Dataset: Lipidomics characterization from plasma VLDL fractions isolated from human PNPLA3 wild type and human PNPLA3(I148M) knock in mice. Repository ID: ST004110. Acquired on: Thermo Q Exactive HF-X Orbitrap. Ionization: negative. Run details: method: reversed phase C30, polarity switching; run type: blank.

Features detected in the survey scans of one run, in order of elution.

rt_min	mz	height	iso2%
23.22	534.8670	9.9e4	-
23.24	374.9071	2.0e5	-
23.24	386.1301	1.3e5	-
23.24	906.8961	1.3e5	-
23.25	345.9831	1.2e5	-
23.27	249.1497	2.0e5	-
23.27	357.1166	1.6e5	-
23.27	229.0375	1.6e5	-
23.27	504.8769	1.5e5	-
23.27	541.4617	1.3e5	-
23.27	558.5046	1.1e5	-
23.28	935.9384	2.5e5	-
23.28	1041.9126	2.0e5	-
23.28	287.0696	1.6e5	-
23.28	683.6461	1.5e5	-
23.28	490.9631	1.1e5	-
23.28	1007.9964	1.1e5	-
23.30	248.9374	2.5e5	-
23.30	1210.0997	2.4e5	-
23.30	1000.0439	2.3e5	-
23.30	264.9343	1.8e5	-
23.30	294.9514	1.2e5	-
23.30	269.1400	1.1e5	-
23.31	820.8223	2.4e5	-
23.31	694.6826	1.5e5	-
23.31	829.8766	1.4e5	-
23.31	274.9767	1.4e5	-
23.31	548.8830	1.4e5	-
23.31	371.1689	1.3e5	-
23.31	344.0910	1.3e5	-
23.31	653.6373	1.2e5	-
23.31	303.9145	1.1e5	-
23.32	933.9230	1.8e5	-
23.32	373.2949	1.5e5	-
23.32	469.4266	1.4e5	-
23.32	878.8623	1.4e5	-
23.32	542.8551	1.3e5	-
23.32	760.8013	1.3e5	-
23.32	774.8178	1.3e5	-
23.32	1238.1297	1.3e5	-
23.32	384.9494	1.2e5	-
23.34	581.5126	1.4e5	-
23.34	386.1302	1.3e5	-
23.34	1733.9480	1.0e5	-
23.35	1171.9923	1.9e5	-
23.35	931.9434	1.7e5	-
23.35	292.0903	1.2e5	-
23.35	639.5619	1.2e5	-
23.35	1036.0267	1.2e5	-
23.37	1228.0550	1.9e5	-
23.37	595.5293	1.3e5	-
23.37	490.8589	1.3e5	-
23.37	665.6263	1.3e5	-
23.37	317.2317	1.2e5	-
23.38	759.7977	2.5e5	-
23.38	766.7371	2.4e5	-
23.38	637.6178	2.1e5	-
23.38	229.0506	1.5e5	-
23.38	466.9446	1.4e5	-
23.38	426.4043	1.4e5	-
23.38	749.7383	1.3e5	-
23.38	1020.0333	1.3e5	-
23.38	304.1267	1.2e5	-
23.40	249.2193	2.1e5	-
23.40	504.8762	1.3e5	-
23.40	527.4915	1.3e5	-
23.40	333.9385	1.2e5	-
23.41	801.8452	1.9e5	-
23.41	843.8923	1.6e5	-
23.41	248.8281	1.5e5	-
23.41	1256.0866	1.5e5	-
23.41	850.8321	1.5e5	-
23.41	250.1597	1.4e5	-
23.41	816.8647	1.3e5	-
23.41	257.1256	1.2e5	-
23.41	239.1293	1.2e5	-
23.41	1012.8759	1.1e5	-
23.41	453.1362	1.0e5	-
23.43	693.6792	2.5e5	-
23.43	249.2127	2.3e5	-
23.43	472.9364	1.8e5	-
23.43	987.0320	1.5e5	-
23.43	610.5681	1.5e5	-
23.43	247.9800	1.4e5	-
23.43	508.8940	1.3e5	-
23.43	412.3886	1.2e5	-
23.43	693.7077	1.1e5	-
23.43	262.9895	1.1e5	-
23.44	1143.9622	1.7e5	-
23.44	358.0868	1.4e5	-
23.46	936.9443	1.1e5	-
23.47	494.8532	1.6e5	-
23.47	341.1582	1.4e5	-
23.47	1015.0656	1.4e5	-
23.47	278.1112	1.3e5	-
23.48	401.3262	1.4e5	-
23.48	710.6465	1.3e5	-
23.48	728.6037	1.1e5	-
23.50	1156.0396	2.1e5	-
23.50	1201.0264	1.9e5	-
